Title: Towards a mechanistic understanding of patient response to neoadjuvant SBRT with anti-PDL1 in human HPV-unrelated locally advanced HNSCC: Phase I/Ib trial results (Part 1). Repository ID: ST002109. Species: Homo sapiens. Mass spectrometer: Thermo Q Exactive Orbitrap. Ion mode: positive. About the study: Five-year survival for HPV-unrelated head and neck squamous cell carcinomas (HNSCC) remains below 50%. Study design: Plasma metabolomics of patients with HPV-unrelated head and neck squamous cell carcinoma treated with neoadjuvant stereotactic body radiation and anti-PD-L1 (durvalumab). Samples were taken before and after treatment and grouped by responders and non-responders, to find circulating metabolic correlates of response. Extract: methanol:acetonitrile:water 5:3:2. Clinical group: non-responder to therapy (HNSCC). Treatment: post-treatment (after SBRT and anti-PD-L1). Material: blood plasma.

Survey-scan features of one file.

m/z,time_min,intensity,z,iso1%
73.053,3.42,6.9e4,-,-
116.058,3.42,4.8e4,-,-
168.040,3.42,4.2e4,-,-
100.053,3.42,4.2e4,-,-
86.072,3.42,3.5e4,-,-
136.070,3.42,2.3e4,-,-
181.145,3.42,2.0e4,-,-
135.055,3.42,2.0e4,-,-
213.098,3.42,1.7e4,-,-
97.072,3.42,1.6e4,-,-
100.087,3.43,2.9e4,-,-
669.173,3.43,2.5e4,-,-
142.123,3.43,2.1e4,-,-
85.053,3.43,1.8e4,-,-
118.040,3.43,1.6e4,-,-
171.149,3.43,4.6e4,-,-
150.128,3.43,2.0e4,-,-
126.079,3.44,4.2e4,-,-
97.060,3.44,2.9e4,-,-
106.053,3.44,2.6e4,-,-
139.106,3.44,1.6e4,-,-
74.048,3.45,1.5e5,-,-
96.045,3.45,3.3e4,-,-
416.364,3.45,2.9e4,-,-
116.107,3.45,2.5e4,-,-
167.930,3.45,2.3e4,-,-
111.021,3.45,2.1e4,-,-
310.310,3.45,2.0e4,-,-
99.045,3.45,1.9e4,-,-
72.058,3.45,1.7e4,-,-
111.044,3.45,1.6e4,-,-
139.050,3.45,6.7e4,-,-
113.060,3.45,5.7e4,-,-
130.061,3.45,4.5e4,-,-
279.159,3.45,4.1e4,-,-
231.135,3.45,2.8e4,-,-
121.040,3.45,2.0e4,-,-
110.035,3.46,4.0e4,-,-
121.051,3.46,2.8e4,-,-
180.113,3.46,2.8e4,-,-
